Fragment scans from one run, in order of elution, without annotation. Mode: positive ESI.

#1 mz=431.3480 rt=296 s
71.0887:4 88.1137:8 165.0932:14 166.0989:2 167.0707:12 193.0846:7 245.1528:2 414.2217:10 431.3514:100

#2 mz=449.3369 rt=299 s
59.0632:100 165.0915:8 343.0080:8 431.3981:24

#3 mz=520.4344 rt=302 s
88.1150:100 137.1378:10 369.3050:32 460.3846:54 503.2255:9 503.3015:9

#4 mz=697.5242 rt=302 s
514.4271:1 514.4595:17 638.4482:28 697.5194:100

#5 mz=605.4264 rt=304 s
117.0675:8 294.2724:15 294.2908:9 398.3406:100 493.1832:8 549.2382:6 549.2531:4 560.3948:15 605.4186:26

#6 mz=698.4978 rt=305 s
239.2327:22 373.3517:18 515.4653:72 594.2766:35 639.4517:100 681.4143:37

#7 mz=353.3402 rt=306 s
57.0732:21 59.0623:10 69.0740:34 84.0807:38 87.1001:25 127.0871:100 251.1439:22 267.1440:22 270.1455:90 281.2838:46 293.1871:70 335.3220:75

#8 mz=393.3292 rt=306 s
69.0714:13 72.0894:17 88.1140:6 113.1354:5 149.0226:100 150.0260:100 151.0279:63 167.0291:9 168.0359:27 209.1351:16 253.1587:11 267.1705:14 268.1805:67 280.1634:18

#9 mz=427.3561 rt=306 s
157.0997:9 159.0819:3 165.0903:5 165.0979:17 427.3535:100

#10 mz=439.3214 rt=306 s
59.0639:6 81.0688:6 379.2822:25 409.2691:15 439.3200:100

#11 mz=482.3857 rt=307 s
59.0615:5 59.0688:6 164.0797:7 165.0955:16 374.9640:16 424.3353:100 447.3966:6

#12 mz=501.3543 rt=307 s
59.0644:100 69.0535:72 457.3432:93

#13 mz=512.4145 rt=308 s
89.0631:10 133.0854:24 171.1160:21 327.1983:100 327.2887:10 425.3490:11 495.3347:12 495.3755:12

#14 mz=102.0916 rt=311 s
58.0689:11 60.0480:100 60.0853:17 74.0991:7 102.0938:87

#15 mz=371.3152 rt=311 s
59.0633:100 83.0577:5 371.3111:11

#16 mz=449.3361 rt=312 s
59.0644:60 419.2345:6 449.3373:100

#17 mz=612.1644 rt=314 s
207.0283:13 223.0601:16 223.0716:6 267.0071:12 281.0481:100 297.0818:40 355.0726:75 373.0825:8 595.1240:31 612.1563:48

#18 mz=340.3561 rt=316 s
88.1168:3 98.9767:2 144.1104:1 197.1194:2 213.1149:7 340.3568:100

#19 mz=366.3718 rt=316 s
81.0764:3 88.1153:18 97.1020:5 111.1192:4 121.1027:3 125.0989:3 163.1529:4 279.0948:49 331.2532:8 331.3434:11 349.3008:3 349.3524:22 366.3723:100

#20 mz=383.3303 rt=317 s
109.1006:2 116.0687:1 121.0652:4 130.9344:1 137.1276:1 149.0951:1 169.1013:2 174.9255:2 177.1290:9 365.3081:10 366.3745:23 383.3307:100

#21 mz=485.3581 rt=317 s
485.2395:5 485.3128:11 485.3619:100 485.4017:16

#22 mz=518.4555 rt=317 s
88.1138:26 167.0690:3 431.3484:5 431.3615:13 518.4576:100

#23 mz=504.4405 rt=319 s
74.0990:13 221.1178:5 431.3492:62 504.4407:100

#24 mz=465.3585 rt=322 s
165.0902:9 429.3726:8 430.3767:100 432.3635:17 447.3743:6 448.3915:12 465.3652:6

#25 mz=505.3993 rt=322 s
59.0625:51 59.0708:14 408.3347:27 432.3583:28 447.3758:38 505.3997:100

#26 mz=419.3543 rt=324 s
57.0752:7 59.0621:11 71.0908:12 85.1040:9 125.0584:18 127.1525:5 128.0617:6 141.0632:23 149.0217:100 153.0547:55 261.1374:8 293.1706:46

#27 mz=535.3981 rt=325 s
88.1134:2 155.0724:2 165.1267:3 171.1409:2 189.1276:4 193.0866:3 193.1233:2 207.1371:38 217.1200:2 235.1335:14 253.1437:11 398.0606:2 440.1322:4 535.3973:100

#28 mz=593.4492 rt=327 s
59.0654:8 386.3409:4 575.4517:11 593.4417:100

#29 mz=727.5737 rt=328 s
184.0742:35 335.2573:2 538.4904:6 727.5673:100

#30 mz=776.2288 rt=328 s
223.0656:7 266.9976:7 281.0522:13 297.0840:4 341.0204:12 355.0709:36 371.1017:32 429.0910:17 445.1198:15 503.1012:9 519.1397:4 741.1860:11 741.2122:3 776.2307:100

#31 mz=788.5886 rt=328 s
184.0724:7 313.2786:6 599.5042:100 603.5201:19 730.5458:43 771.5019:5 771.5304:7

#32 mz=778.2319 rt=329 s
281.0484:6 341.0178:6 355.0709:12 356.0694:8 357.0708:10 371.1003:13 372.1037:7 373.0999:12 431.0864:7 445.1217:6 447.1161:8 505.1064:9 743.1976:10 778.2339:100

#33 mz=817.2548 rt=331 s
59.0639:8 179.1014:2 184.0693:3 219.1744:10 339.2865:3 363.2914:7 364.2965:3 730.5367:26 744.4719:10 794.9938:5 800.5064:3 800.5420:13 802.5600:2 817.2572:100

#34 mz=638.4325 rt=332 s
88.1124:9 223.0532:5 453.1201:8 509.1873:23 565.2495:15 621.3091:100 638.4341:40

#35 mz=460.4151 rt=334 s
119.0857:5 119.0934:9 425.3929:9 460.4168:100

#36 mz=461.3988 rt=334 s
57.0762:19 93.0737:17 149.0243:4 177.0937:5 429.3734:100 443.3546:30

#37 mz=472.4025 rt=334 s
151.0731:13 414.3483:100 455.3185:15

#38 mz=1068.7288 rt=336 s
309.2782:18 1068.7256:100

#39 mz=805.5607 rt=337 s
184.0743:4 219.1737:20 220.1787:24 221.1813:15 222.1860:6 223.1848:2 718.5157:9 787.5217:7 788.5301:13 805.5620:100

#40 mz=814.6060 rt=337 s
184.0732:12 625.5179:38 756.5494:100 814.5942:43

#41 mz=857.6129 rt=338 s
74.0995:4 184.0746:5 467.3691:3 756.5301:3 756.5541:15 769.4925:1 797.4924:4 813.5331:3 849.5920:4 857.6091:100

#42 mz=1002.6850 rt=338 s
133.0872:1 177.1089:1 309.2780:17 507.2822:2 639.4869:1 917.5022:2 917.5395:2 994.1464:1 994.1901:12 999.5020:2 1002.6902:100

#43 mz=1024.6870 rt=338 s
264.2765:2 309.2786:13 502.5009:2 520.5109:19 538.5398:2 682.5533:2 682.5752:4 844.6170:6 862.6432:3 1006.6406:3 1006.6642:24 1006.7243:2 1016.1563:2 1024.6995:100

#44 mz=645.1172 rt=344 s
133.0844:8 273.2543:6 309.2792:100 327.2029:4 459.3733:8

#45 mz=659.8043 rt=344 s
133.0862:34 309.2811:100 496.4441:5 641.5735:25 654.1246:37

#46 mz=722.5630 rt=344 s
102.1294:35 184.0734:20 264.2737:64 280.2577:22 311.2518:29 313.2745:44 462.7918:57 502.4717:30 502.4987:100 520.5219:57 573.4753:40 682.4625:17 692.9833:26 693.0110:86

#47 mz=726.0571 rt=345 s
542.4898:66 543.4913:8 666.4812:100 667.4867:13

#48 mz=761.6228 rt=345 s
184.0721:26 575.5018:5 576.5029:54 703.5725:100 761.6209:23

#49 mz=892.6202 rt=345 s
133.0867:3 309.2768:39 429.3664:8 615.5350:49 834.5822:5 859.5691:5 884.1108:31 892.6290:100

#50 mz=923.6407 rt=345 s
283.2575:26 283.2745:39 309.2655:100 551.3253:61 915.1262:47

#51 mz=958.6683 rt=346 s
177.1150:2 309.2787:25 419.2191:3 595.4249:1 703.5715:1 725.5677:3 950.1512:15 950.6501:1 958.6649:100

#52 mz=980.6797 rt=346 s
309.2802:18 972.1821:17 980.6809:100

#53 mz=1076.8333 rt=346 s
184.0708:7 542.4796:25 666.4771:42 706.5397:5 725.5561:100 728.5140:10 1076.8262:89

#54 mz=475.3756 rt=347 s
151.0777:24 167.0722:50 209.0822:43 251.0444:19 363.1678:19 415.3533:19 419.2354:7 433.3580:12 475.3794:100

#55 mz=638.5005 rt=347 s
335.1751:6 365.2339:17 453.1247:8 509.1877:19 565.2442:15 621.3110:100 621.4730:14 638.4974:9

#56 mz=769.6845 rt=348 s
184.0735:20 309.2789:6 385.3456:100 583.5141:7 769.6839:26

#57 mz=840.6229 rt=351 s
184.0731:14 577.5138:7 655.5552:8 755.5377:4 780.4648:4 782.5656:100 840.6105:70

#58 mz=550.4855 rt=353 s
88.1161:46 119.0865:18 165.0919:17 173.1317:22 272.1176:17 289.2857:25 311.2516:38 311.2632:40 384.2697:31 417.3768:42 445.3630:100 445.3812:52 490.2553:30 515.4135:23

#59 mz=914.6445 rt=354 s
309.2767:22 627.5385:12 628.5412:3 654.5409:7 733.5390:3 906.1261:5 914.6478:100

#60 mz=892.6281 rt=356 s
133.0861:2 155.0708:3 266.0480:4 309.2777:38 627.5413:6 639.3879:6 884.0876:2 884.1198:18 892.6179:100

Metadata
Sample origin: Homo sapiens
Time: 7 days
Material: white adipose tissue
Method: positive ion mode
Dose: 1 uM
Data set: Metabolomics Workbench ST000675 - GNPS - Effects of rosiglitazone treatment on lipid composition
